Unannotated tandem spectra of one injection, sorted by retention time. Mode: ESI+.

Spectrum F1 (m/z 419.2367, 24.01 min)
<pre>
[401.3875]=11
[341.1788]=3
[297.0958]=100
[221.0623]=44
[219.0379]=8
[193.0361]=20
[181.0840]=3
[116.9650]=28
</pre>

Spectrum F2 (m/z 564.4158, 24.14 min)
<pre>
[547.5834]=7
[546.5600]=5
[509.4563]=8
[508.4871]=34
[504.6680]=4
[481.4925]=17
[480.4801]=100
</pre>

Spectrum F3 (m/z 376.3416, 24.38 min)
<pre>
[359.2444]=14
[358.1592]=13
[331.3572]=4
[302.2166]=4
[293.2917]=10
[290.7741]=5
[275.1754]=8
[205.2113]=6
[156.0411]=6
[148.9989]=4
[130.9728]=100
[125.0274]=3
[112.9382]=38
[111.0948]=7
[109.1022]=4
[95.0742]=7
[83.0343]=12
[71.0614]=6
</pre>

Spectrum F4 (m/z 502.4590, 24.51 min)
<pre>
[485.4671]=6
[484.5500]=5
[391.4374]=5
[390.3988]=100
[389.3639]=7
[363.3525]=42
[251.2631]=6
[140.1029]=6
</pre>

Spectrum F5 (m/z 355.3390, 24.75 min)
<pre>
[355.3399]=18
[338.3112]=6
[327.3449]=6
[326.3420]=4
[320.3013]=8
[302.2924]=4
[286.0097]=11
[285.0095]=100
[268.0001]=5
[266.9985]=33
[123.1166]=3
[112.1203]=3
[109.1006]=4
[97.1010]=5
</pre>

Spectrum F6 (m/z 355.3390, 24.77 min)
<pre>
[338.3872]=100
[337.3798]=69
[327.3814]=24
[311.3264]=7
[295.3493]=7
[286.0822]=5
[285.0426]=24
[271.3143]=5
[268.0401]=16
[266.9810]=58
[255.1548]=8
[254.2256]=6
[243.2845]=3
[198.1871]=4
[175.0596]=6
[137.0929]=9
[126.1065]=4
[109.0872]=4
</pre>

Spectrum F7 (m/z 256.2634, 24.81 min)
<pre>
[256.2660]=100
[240.2182]=6
[239.2089]=40
[238.2256]=40
[228.1207]=13
[221.2387]=11
[214.1597]=5
[213.0306]=7
[212.0105]=4
[209.2480]=6
[203.1217]=9
[196.1291]=11
[186.0545]=4
[172.1707]=3
[161.0642]=3
[151.0994]=9
[124.9648]=7
[97.0941]=3
</pre>

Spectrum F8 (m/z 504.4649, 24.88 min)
<pre>
[504.4646]=80
[461.2636]=100
[443.2528]=11
[392.3391]=4
[391.3368]=10
[390.3370]=5
[364.3252]=6
[341.3048]=16
[195.0024]=3
[141.1466]=5
[140.1433]=9
[120.9659]=4
</pre>

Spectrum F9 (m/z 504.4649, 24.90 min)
<pre>
[487.5092]=4
[486.4228]=19
[462.4132]=8
[461.3703]=77
[444.3246]=13
[443.3347]=100
[391.4460]=18
[390.4708]=5
[378.2829]=3
[364.4360]=7
</pre>

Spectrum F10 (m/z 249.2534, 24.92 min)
<pre>
[232.0584]=3
[231.1945]=11
[176.1542]=4
[165.1967]=4
[161.1468]=4
[132.0762]=100
[118.0714]=35
</pre>

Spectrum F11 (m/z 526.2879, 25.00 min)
<pre>
[526.2877]=100
[508.3662]=7
[483.2432]=3
[465.2348]=82
[186.0776]=8
[185.0770]=14
[184.0734]=38
[167.9797]=18
[105.1101]=6
[104.1068]=18
</pre>

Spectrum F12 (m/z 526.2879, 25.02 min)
<pre>
[518.0588]=12
[509.5139]=5
[508.4541]=46
[466.4034]=4
[465.3268]=100
[183.9795]=6
</pre>

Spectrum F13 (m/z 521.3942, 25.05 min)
<pre>
[521.3952]=52
[504.2187]=52
[503.3495]=100
[485.4199]=13
[478.3694]=15
[476.4034]=17
[475.4891]=14
[463.4077]=28
[461.3174]=31
[460.2993]=38
[457.3727]=16
[447.3182]=21
[436.1528]=20
[433.2755]=17
[391.0525]=13
[387.4313]=18
[283.2281]=49
[149.9918]=12
</pre>

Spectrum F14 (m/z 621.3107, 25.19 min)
<pre>
[603.6736]=6
[566.3760]=28
[565.3750]=100
</pre>

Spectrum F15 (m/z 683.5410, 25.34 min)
<pre>
[666.3858]=52
[665.3776]=42
[647.4723]=18
[627.6116]=25
[625.5365]=27
[623.3618]=14
[622.4707]=18
[609.6287]=14
[607.6553]=32
[595.5366]=13
[585.6843]=13
[569.4974]=18
[510.2097]=13
[429.0942]=100
[427.3780]=12
[355.1428]=43
[340.9915]=24
[309.2847]=14
</pre>

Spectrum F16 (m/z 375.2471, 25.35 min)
<pre>
[375.2484]=17
[301.2108]=100
[137.0183]=24
</pre>

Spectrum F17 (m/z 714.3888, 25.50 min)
<pre>
[669.3303]=85
[613.2678]=100
[557.2056]=18
[369.1819]=38
[184.0729]=3
</pre>

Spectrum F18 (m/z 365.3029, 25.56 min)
<pre>
[348.3316]=7
[347.2905]=100
[337.2829]=5
[335.3190]=5
[309.2874]=11
[307.3354]=16
[305.1296]=19
[296.1930]=5
[279.3219]=4
[273.3090]=5
[265.2762]=7
[263.1530]=7
[253.2605]=5
[243.1899]=14
[165.1727]=10
[150.9084]=7
[109.0226]=4
[97.0524]=13
</pre>

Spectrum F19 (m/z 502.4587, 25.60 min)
<pre>
[494.3530]=10
[485.5042]=37
[484.5478]=15
[467.4093]=3
[457.3786]=8
[446.4165]=5
[444.3559]=5
[442.5011]=4
[439.5302]=4
[426.0224]=4
[417.4483]=4
[405.4247]=4
[391.4174]=5
[390.4052]=100
[377.3499]=13
[376.3281]=4
[281.1296]=5
[251.2665]=4
</pre>

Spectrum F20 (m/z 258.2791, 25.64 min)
<pre>
[241.2551]=83
[226.1124]=25
[217.1221]=100
[216.2224]=75
[215.1251]=16
[214.1957]=47
[210.1784]=10
[200.1913]=13
[198.9177]=22
[182.2029]=24
[174.1945]=17
[171.1864]=18
[120.0012]=13
[110.1376]=35
[104.1115]=24
[97.0539]=26
[90.0053]=57
[58.0764]=9
</pre>

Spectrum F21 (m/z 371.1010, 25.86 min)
<pre>
[355.0692]=46
[329.3103]=5
[310.2824]=16
[309.2779]=59
[299.0649]=8
[285.0094]=76
[272.7810]=6
[268.9445]=7
[268.2625]=16
[266.9974]=25
[217.1218]=7
[205.0724]=7
[195.0359]=100
[191.9103]=7
[116.9679]=22
[106.0860]=42
[100.0179]=5
</pre>

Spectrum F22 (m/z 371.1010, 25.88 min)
<pre>
[355.1829]=100
[353.1630]=13
[330.4113]=3
[329.1895]=3
[309.3625]=8
[268.3214]=7
[259.1976]=13
[217.1144]=3
[129.0386]=4
</pre>

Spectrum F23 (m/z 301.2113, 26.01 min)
<pre>
[284.2118]=22
[283.2574]=100
[275.2507]=8
[271.2552]=7
[265.3015]=9
[259.1988]=7
[254.8779]=8
[253.0681]=7
[245.1743]=33
[243.1296]=8
[241.1166]=5
[227.2126]=23
[217.1705]=5
[205.8387]=6
[189.0598]=15
[175.1341]=18
[160.9865]=6
[159.1481]=6
</pre>

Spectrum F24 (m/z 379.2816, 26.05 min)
<pre>
[362.2258]=10
[361.3127]=67
[351.3664]=6
[343.3720]=5
[337.2783]=7
[336.2189]=4
[334.3250]=100
[323.2385]=10
[320.2889]=4
[319.2618]=47
[279.2094]=3
[250.1635]=4
[237.1971]=7
[153.0628]=5
[150.9503]=6
[125.0336]=3
[109.1413]=4
</pre>

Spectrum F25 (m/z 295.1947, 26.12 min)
<pre>
[277.2640]=100
[263.2889]=9
[259.2296]=20
[253.1798]=8
[249.2366]=8
[239.1412]=6
[235.2052]=9
[221.1985]=5
[207.1664]=6
[167.1261]=6
[165.1160]=7
[151.0687]=25
[137.1020]=6
[123.1142]=11
[109.1049]=10
[97.0565]=14
[95.0560]=6
[85.1002]=6
</pre>

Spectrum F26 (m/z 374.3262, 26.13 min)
<pre>
[272.9081]=83
[249.0569]=82
[204.0544]=71
[189.9123]=81
[165.0217]=83
[159.9268]=71
[137.0450]=100
</pre>

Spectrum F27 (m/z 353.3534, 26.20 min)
<pre>
[336.3901]=18
[335.2859]=100
[325.3306]=7
[317.3651]=40
[295.3194]=26
[269.2415]=9
[247.2631]=5
[235.1681]=5
[193.0747]=14
[179.1099]=5
[167.0765]=22
[165.2086]=9
[151.0788]=18
[137.1410]=10
[125.0618]=7
[123.1287]=13
[111.1369]=8
[109.0717]=11
</pre>

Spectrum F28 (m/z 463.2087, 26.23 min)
<pre>
[461.1915]=5
[376.2560]=3
[243.1337]=5
[224.9787]=100
[223.9780]=21
[208.9830]=3
[184.8887]=21
[144.9266]=5
</pre>

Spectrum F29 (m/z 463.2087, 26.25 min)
<pre>
[461.2199]=9
[460.3376]=11
[446.2401]=53
[445.5254]=100
[427.3249]=7
[421.4967]=6
[418.4210]=8
[407.3710]=13
[405.4209]=18
[403.3552]=19
[401.4394]=5
[400.4482]=8
[389.3448]=11
[387.1841]=6
[376.3531]=15
[350.6530]=9
[291.1799]=6
[184.9368]=6
</pre>

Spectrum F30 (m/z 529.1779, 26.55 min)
<pre>
[521.3023]=20
[512.3085]=65
[511.4696]=100
[497.5322]=11
[493.5181]=9
[473.3930]=19
[471.4550]=20
[469.3271]=12
[466.5046]=9
[455.3838]=9
[445.3884]=10
[444.3201]=16
[441.4578]=9
[419.4386]=10
[391.4156]=24
[385.4543]=10
[311.3791]=9
[273.1452]=8
</pre>

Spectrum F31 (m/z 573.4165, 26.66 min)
<pre>
[566.4620]=20
[564.5916]=34
[556.5007]=27
[555.5486]=100
[541.3869]=18
[535.1943]=15
[531.7430]=28
[529.3299]=33
[520.9884]=17
[517.1676]=17
[515.8524]=16
[515.1020]=46
[499.3209]=30
[433.3943]=28
[426.4123]=98
[317.9833]=17
[317.1461]=35
[295.1201]=28
</pre>

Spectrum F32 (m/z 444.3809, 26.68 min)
<pre>
[435.8690]=16
[429.1586]=70
[427.4054]=92
[426.3672]=100
[399.3998]=55
[389.3371]=15
[387.2208]=13
[386.2774]=55
[385.2339]=18
[384.3399]=29
[381.3049]=24
[359.1946]=54
[341.3707]=19
[325.3669]=31
[311.3391]=26
[302.2447]=14
[301.1903]=42
[165.9332]=14
</pre>

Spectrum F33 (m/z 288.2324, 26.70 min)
<pre>
[288.2320]=100
[270.2409]=1
[227.2006]=8
[106.0861]=20
</pre>

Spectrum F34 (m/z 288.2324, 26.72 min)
<pre>
[271.2674]=14
[229.9628]=6
[228.0283]=6
[227.1658]=35
[217.1006]=4
[178.1045]=3
[165.0087]=5
[137.9141]=4
[106.0043]=100
[87.9536]=20
</pre>

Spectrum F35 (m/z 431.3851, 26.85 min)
<pre>
[386.1882]=7
[272.2124]=4
[244.1066]=100
[228.2104]=19
[227.1648]=4
[226.1646]=8
[209.1454]=14
[208.1383]=4
[198.2541]=5
[191.1045]=8
[181.1733]=3
[173.0988]=29
[163.1127]=10
[149.1161]=6
[131.0018]=4
[107.1166]=3
[95.0229]=5
</pre>

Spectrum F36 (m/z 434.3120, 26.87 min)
<pre>
[417.3138]=87
[416.4480]=100
[415.7023]=37
[399.1984]=18
[390.7363]=17
[389.3044]=23
[378.1310]=18
[376.3088]=57
[349.0270]=25
[322.9542]=55
[321.0099]=26
[279.0928]=22
[268.2571]=20
[246.1782]=20
[245.1872]=23
[229.2257]=26
[210.8642]=22
[184.1978]=23
</pre>

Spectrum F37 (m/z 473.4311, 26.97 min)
<pre>
[473.4349]=36
[463.9447]=9
[456.3949]=21
[455.3969]=100
[437.3722]=13
[428.4068]=9
[427.3874]=14
[417.3368]=49
[413.1741]=13
[412.0473]=11
[410.0184]=12
[389.2661]=22
[311.0910]=8
[244.2133]=21
[173.1160]=9
[165.1914]=9
[131.0787]=8
[125.1304]=12
</pre>

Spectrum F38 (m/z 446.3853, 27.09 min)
<pre>
[437.7591]=5
[431.1885]=13
[430.1884]=100
[429.3665]=45
[428.4322]=42
[423.2881]=6
[411.2545]=10
[410.3930]=10
[404.2835]=5
[403.3378]=8
[402.2203]=6
[386.1810]=10
[383.3924]=6
[362.7514]=6
[362.0104]=5
[347.3089]=6
[324.3507]=6
[285.2691]=7
</pre>

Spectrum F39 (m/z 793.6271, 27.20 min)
<pre>
[776.6499]=60
[775.7334]=57
[774.8600]=34
[763.5837]=28
[749.1008]=52
[734.8596]=41
[733.5586]=29
[709.4846]=100
[708.1956]=59
[695.6033]=62
[688.1333]=25
[669.7742]=41
[608.6774]=94
[607.7249]=43
[539.2224]=32
[538.3669]=37
[466.3594]=33
[368.1578]=31
</pre>

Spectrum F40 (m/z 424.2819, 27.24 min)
<pre>
[422.1839]=4
[407.3763]=50
[406.4474]=39
[392.4182]=5
[379.3358]=7
[378.2971]=11
[365.0939]=4
[326.3477]=4
[282.2458]=9
[266.2103]=39
[265.2116]=10
[238.0733]=4
[237.0770]=100
[236.0365]=3
[222.1308]=6
</pre>

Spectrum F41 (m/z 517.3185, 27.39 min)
<pre>
[509.2467]=13
[500.5539]=23
[499.5474]=100
[498.8948]=13
[475.1451]=17
[473.3251]=24
[457.5098]=16
[454.4171]=13
[441.4026]=15
[432.0553]=14
[405.4293]=16
[391.3302]=93
[385.4135]=13
[377.3537]=42
[361.3315]=12
[323.2724]=89
[321.3228]=39
[117.1181]=13
</pre>

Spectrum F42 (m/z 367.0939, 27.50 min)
<pre>
[353.2302]=38
[351.3228]=36
[331.3309]=34
[308.3660]=34
[297.3293]=34
[180.0726]=35
[163.1475]=43
[151.1477]=72
[149.8194]=34
[144.9286]=34
[137.1331]=42
[128.9531]=56
[123.1168]=100
[123.0801]=38
[114.9818]=41
[111.1165]=57
[109.1009]=100
[95.0856]=58
</pre>

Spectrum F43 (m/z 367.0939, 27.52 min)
<pre>
[350.1702]=4
[349.3229]=67
[340.0653]=41
[331.3354]=8
[321.1977]=7
[309.0226]=100
[308.3208]=10
[307.2332]=11
[283.1311]=5
[279.1161]=4
[193.2357]=4
[165.1463]=7
[153.0105]=6
[151.0373]=5
[137.0763]=5
[123.0789]=8
[111.1169]=5
[109.0638]=4
</pre>

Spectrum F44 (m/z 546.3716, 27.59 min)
<pre>
[537.6738]=10
[530.0310]=5
[529.4043]=100
[528.3157]=31
[515.9202]=6
[504.7399]=5
[502.3612]=6
[501.3660]=14
[488.5628]=12
[487.3590]=40
[486.3912]=15
[465.2513]=7
[461.4474]=19
[406.8530]=5
[403.4261]=8
[396.0921]=5
[383.3307]=6
[358.3997]=5
</pre>

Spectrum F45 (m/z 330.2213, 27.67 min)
<pre>
[313.2845]=33
[312.3803]=75
[285.2302]=20
[270.8832]=11
[270.2132]=100
[269.3385]=6
[255.0777]=6
[254.1556]=12
[253.0280]=22
[246.1304]=7
[245.0697]=21
[212.1319]=6
[189.9706]=7
[189.0141]=7
[151.1587]=6
[139.0623]=13
[130.0342]=21
[128.0779]=6
</pre>

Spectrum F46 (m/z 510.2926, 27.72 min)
<pre>
[510.2921]=30
[467.2505]=9
[449.2399]=100
[426.3114]=13
[384.2270]=3
[291.1945]=6
[184.0729]=4
[167.9796]=46
[124.9373]=5
[104.1066]=7
</pre>

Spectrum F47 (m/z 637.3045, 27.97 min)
<pre>
[629.5895]=28
[628.9835]=100
[620.5938]=4
[619.6954]=6
[581.3532]=38
[525.3868]=5
[502.9607]=8
[393.0810]=14
[377.8784]=6
[336.9551]=6
</pre>

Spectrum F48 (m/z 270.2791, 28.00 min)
<pre>
[253.2878]=81
[252.3036]=100
[242.1381]=8
[241.2844]=9
[235.2706]=11
[234.2849]=17
[224.2354]=17
[214.1847]=25
[212.0772]=10
[211.1196]=12
[210.1216]=26
[207.0224]=24
[184.9638]=12
[167.2002]=13
[154.1423]=11
[139.0516]=11
[125.0208]=9
[113.0674]=8
</pre>

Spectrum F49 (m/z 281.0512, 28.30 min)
<pre>
[264.2337]=25
[263.2728]=100
[245.2668]=35
[239.1997]=15
[235.2353]=7
[224.9983]=22
[223.0783]=12
[221.1950]=15
[207.1227]=11
[196.9688]=6
[179.1078]=22
[151.1414]=11
[137.1229]=12
[123.1309]=19
[109.0516]=19
[97.1230]=6
[95.0852]=9
[85.0528]=7
</pre>

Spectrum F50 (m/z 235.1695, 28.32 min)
<pre>
[217.2714]=33
[207.1119]=10
[193.0892]=5
[189.1517]=8
[179.1349]=35
[177.0766]=11
[175.1336]=16
[171.1699]=7
[161.2115]=11
[157.1218]=5
[151.1029]=18
[147.1807]=7
[137.1488]=19
[131.0981]=11
[129.1360]=7
[123.1139]=8
[118.1532]=100
[109.0916]=9
</pre>

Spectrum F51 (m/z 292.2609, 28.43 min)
<pre>
[292.2607]=100
[290.1618]=2
[175.9838]=2
[128.9536]=10
[94.8792]=2
</pre>

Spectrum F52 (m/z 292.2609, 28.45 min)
<pre>
[284.3454]=19
[275.2386]=100
[274.3417]=40
[257.3142]=17
[249.2402]=12
[235.0241]=12
[232.1290]=14
[209.2009]=13
[208.2329]=29
[189.1165]=14
[178.9738]=13
[176.2266]=15
[149.0228]=13
[137.0530]=16
[134.1002]=18
[129.0614]=20
[124.1521]=14
[123.0335]=40
</pre>

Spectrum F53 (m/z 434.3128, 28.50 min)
<pre>
[417.4563]=100
[415.8436]=21
[396.2591]=22
[390.3413]=21
[389.4195]=16
[378.3478]=33
[377.3564]=23
[376.4333]=22
[374.2792]=12
[373.3100]=13
[349.1184]=13
[347.3394]=13
[324.0858]=18
[323.1125]=64
[322.0049]=20
[321.1131]=69
[245.7772]=14
[211.0083]=11
</pre>

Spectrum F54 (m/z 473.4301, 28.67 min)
<pre>
[455.4476]=100
[444.4170]=17
[443.3240]=14
[432.2949]=12
[431.4425]=14
[429.8247]=19
[428.4223]=18
[418.3868]=12
[417.3922]=39
[416.3090]=19
[415.4251]=27
[389.0748]=27
[388.3547]=21
[291.1400]=12
[286.9913]=15
[286.0491]=19
[245.2782]=14
[128.8520]=14
</pre>

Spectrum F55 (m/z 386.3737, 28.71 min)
<pre>
[369.3871]=57
[368.4412]=100
[358.3651]=8
[350.2931]=17
[345.2318]=8
[330.3948]=9
[326.3322]=28
[324.3987]=12
[323.3127]=12
[316.2608]=9
[301.3517]=11
[297.3090]=8
[272.1859]=11
[269.1722]=7
[256.1305]=7
[247.0787]=14
[241.2089]=12
[165.0735]=19
</pre>

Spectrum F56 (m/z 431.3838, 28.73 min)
<pre>
[415.2739]=26
[387.4003]=9
[350.4150]=11
[320.9563]=12
[245.1772]=100
[244.1383]=88
[229.1565]=58
[228.1866]=62
[227.2062]=19
[226.2259]=11
[210.2674]=12
[209.1844]=15
[199.1652]=10
[198.2098]=12
[181.1547]=9
[174.0995]=19
[173.1520]=17
[164.1229]=9
</pre>

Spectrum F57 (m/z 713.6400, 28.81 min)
<pre>
[704.6252]=14
[697.4904]=13
[696.5864]=17
[695.4812]=39
[668.6122]=23
[655.4100]=50
[654.4396]=55
[648.5653]=20
[642.5859]=12
[628.1957]=17
[626.5831]=18
[601.5882]=21
[600.9317]=15
[481.8638]=16
[328.3936]=100
[295.1348]=12
[244.0628]=12
[207.1906]=12
</pre>

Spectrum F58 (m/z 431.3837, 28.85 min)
<pre>
[386.2156]=4
[312.3007]=5
[311.3224]=12
[272.1848]=6
[245.1436]=5
[244.1117]=100
[228.2070]=55
[227.1831]=14
[226.1728]=9
[211.1408]=6
[209.1297]=11
[198.1736]=11
[193.1106]=8
[191.1055]=6
[181.1387]=9
[175.1265]=6
[173.0864]=23
[163.1114]=11
</pre>

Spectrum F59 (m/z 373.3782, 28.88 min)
<pre>
[373.3813]=100
[371.2690]=70
[365.1746]=40
[346.0774]=41
[322.2405]=39
[246.9632]=59
[178.0023]=42
[164.9191]=45
[128.9532]=88
[107.9043]=35
[99.0248]=35
[98.9399]=39
</pre>

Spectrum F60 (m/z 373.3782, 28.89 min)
<pre>
[358.1761]=19
[357.1802]=68
[356.2971]=28
[355.3693]=100
[331.1372]=17
[328.3613]=35
[316.2339]=12
[313.2725]=18
[312.3480]=11
[310.3077]=29
[303.0854]=19
[285.0602]=14
[284.2843]=13
[283.2682]=23
[217.1880]=16
[203.1627]=22
[191.1483]=11
[105.9962]=11
</pre>

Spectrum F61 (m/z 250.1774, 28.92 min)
<pre>
[250.1776]=100
[241.9873]=23
[232.0758]=4
[223.9767]=4
[204.1392]=2
[164.9210]=2
[153.0697]=1
[144.9286]=2
[133.1423]=1
[96.9073]=1
</pre>

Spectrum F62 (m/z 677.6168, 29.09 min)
<pre>
[661.6226]=35
[660.5300]=24
[659.5468]=58
[651.8014]=14
[642.2829]=25
[619.5629]=46
[617.2805]=43
[593.4128]=15
[592.1455]=21
[576.2604]=13
[561.2460]=12
[435.0770]=17
[423.0948]=13
[350.3689]=68
[312.2683]=14
[311.2603]=18
[295.3372]=14
[184.0298]=100
</pre>

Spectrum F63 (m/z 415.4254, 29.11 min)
<pre>
[398.3771]=21
[397.3946]=37
[379.2910]=6
[374.0448]=6
[359.3188]=11
[355.3995]=100
[353.2914]=6
[352.4065]=10
[341.3584]=15
[326.9870]=7
[313.3728]=6
[297.3337]=7
[293.3652]=6
[267.3332]=45
[249.2951]=5
[133.0643]=6
[131.0333]=25
[123.0062]=8
</pre>

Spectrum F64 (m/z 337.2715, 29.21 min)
<pre>
[319.3906]=100
[307.3065]=88
[295.1848]=6
[277.2834]=6
[250.9908]=6
[245.2827]=8
[239.2754]=6
[207.1149]=5
[193.1942]=8
[169.2042]=6
[167.1209]=5
[150.9214]=4
[137.1349]=5
[125.1396]=4
[111.1343]=6
[109.0746]=5
[97.0776]=6
[95.0696]=7
</pre>

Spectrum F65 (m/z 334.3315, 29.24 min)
<pre>
[317.2960]=100
[316.3347]=17
[299.2479]=19
[278.3329]=15
[252.2946]=8
[250.1638]=7
[236.2669]=5
[224.1985]=14
[212.1600]=6
[210.1466]=7
[205.1493]=11
[198.1907]=13
[196.1044]=6
[184.2360]=7
[170.1966]=6
[165.0536]=5
[151.1368]=5
[137.0930]=8
</pre>

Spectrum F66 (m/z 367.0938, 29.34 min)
<pre>
[349.3240]=100
[340.1071]=28
[339.3626]=10
[311.2428]=9
[309.0576]=84
[307.3150]=15
[297.2232]=8
[296.2929]=8
[283.2426]=11
[282.3328]=24
[268.3237]=27
[255.2214]=17
[254.2997]=16
[226.2263]=11
[212.2204]=17
[198.1902]=9
[151.1321]=8
[137.0453]=9
</pre>

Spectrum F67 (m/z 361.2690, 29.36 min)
<pre>
[347.1829]=20
[344.3029]=26
[343.3989]=82
[329.2707]=19
[320.2353]=21
[307.2126]=15
[305.2129]=100
[304.2303]=12
[303.3437]=11
[277.0080]=11
[265.2522]=10
[236.2932]=11
[213.1830]=11
[191.2022]=18
[179.0425]=16
[137.1083]=14
[132.1157]=13
[115.0571]=13
</pre>

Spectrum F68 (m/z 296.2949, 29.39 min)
<pre>
[296.2987]=100
[279.3360]=73
[278.3222]=61
[251.3156]=24
[240.2222]=16
[236.3000]=19
[226.2586]=47
[223.1878]=12
[219.1078]=32
[212.2359]=68
[209.1803]=13
[191.2086]=17
[184.2301]=35
[177.1403]=26
[170.1729]=17
[149.1692]=15
[97.1078]=13
[83.1082]=28
</pre>

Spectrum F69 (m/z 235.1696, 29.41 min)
<pre>
[217.2206]=40
[193.0679]=25
[191.1889]=4
[189.2224]=4
[179.1220]=32
[177.1607]=9
[175.9142]=7
[175.1575]=15
[165.1138]=4
[157.1349]=13
[151.0377]=3
[135.0849]=4
[128.9677]=13
[121.0856]=7
[118.0564]=100
[105.0728]=5
</pre>

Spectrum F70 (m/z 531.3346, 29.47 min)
<pre>
[513.6263]=41
[495.4839]=7
[487.0974]=19
[475.4128]=100
[473.4314]=7
[472.6640]=7
[471.5371]=11
[470.4302]=5
[457.3167]=8
[453.0500]=6
[449.2874]=7
[447.2790]=6
[446.3249]=22
[445.3589]=5
[444.1066]=7
[417.3832]=5
[361.3083]=8
[299.2577]=5
</pre>

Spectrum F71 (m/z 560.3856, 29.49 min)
<pre>
[543.4606]=77
[542.4600]=100
[526.5798]=14
[525.3587]=13
[517.1871]=24
[516.1846]=16
[515.3490]=26
[503.4376]=15
[502.4298]=12
[501.4973]=57
[500.5336]=14
[499.9125]=34
[497.3430]=37
[488.9526]=12
[484.2763]=20
[476.1835]=14
[475.2646]=26
[473.4323]=14
</pre>

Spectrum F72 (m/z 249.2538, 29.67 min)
<pre>
[231.2488]=10
[193.1744]=6
[176.1251]=7
[165.0993]=3
[132.0984]=100
[118.0591]=24
</pre>

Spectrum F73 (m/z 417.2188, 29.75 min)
<pre>
[400.3241]=4
[399.3326]=23
[392.2934]=3
[375.2389]=12
[372.3862]=4
[363.2350]=16
[362.2425]=4
[361.1777]=100
[359.2570]=3
[335.3003]=3
[332.0504]=3
[319.1595]=9
[305.0646]=6
[297.1953]=6
[149.0359]=3
</pre>

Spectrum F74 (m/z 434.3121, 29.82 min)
<pre>
[417.3485]=76
[416.3580]=100
[393.3600]=17
[389.2274]=17
[385.2044]=67
[378.4055]=10
[377.2006]=19
[376.3308]=29
[375.0372]=10
[373.2664]=11
[349.0929]=13
[327.9572]=10
[325.0263]=34
[323.0154]=35
[321.0346]=26
[314.3304]=10
[299.0913]=11
[237.1161]=21
</pre>

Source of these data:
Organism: Homo sapiens
Instrument: LTQ Orbitrap Velos
Preparation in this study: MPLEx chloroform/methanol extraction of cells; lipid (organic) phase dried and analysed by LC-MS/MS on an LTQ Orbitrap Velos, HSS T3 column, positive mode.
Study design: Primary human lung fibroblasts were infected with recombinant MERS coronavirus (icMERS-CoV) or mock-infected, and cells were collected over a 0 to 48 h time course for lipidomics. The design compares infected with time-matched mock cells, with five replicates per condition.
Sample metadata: material: primary lung fibroblasts; time: 36 h; method: lipidomics LC-MS/MS, positive mode, HSS T3, LTQ Orbitrap Velos; treatment: icMERS-CoV infection
Title: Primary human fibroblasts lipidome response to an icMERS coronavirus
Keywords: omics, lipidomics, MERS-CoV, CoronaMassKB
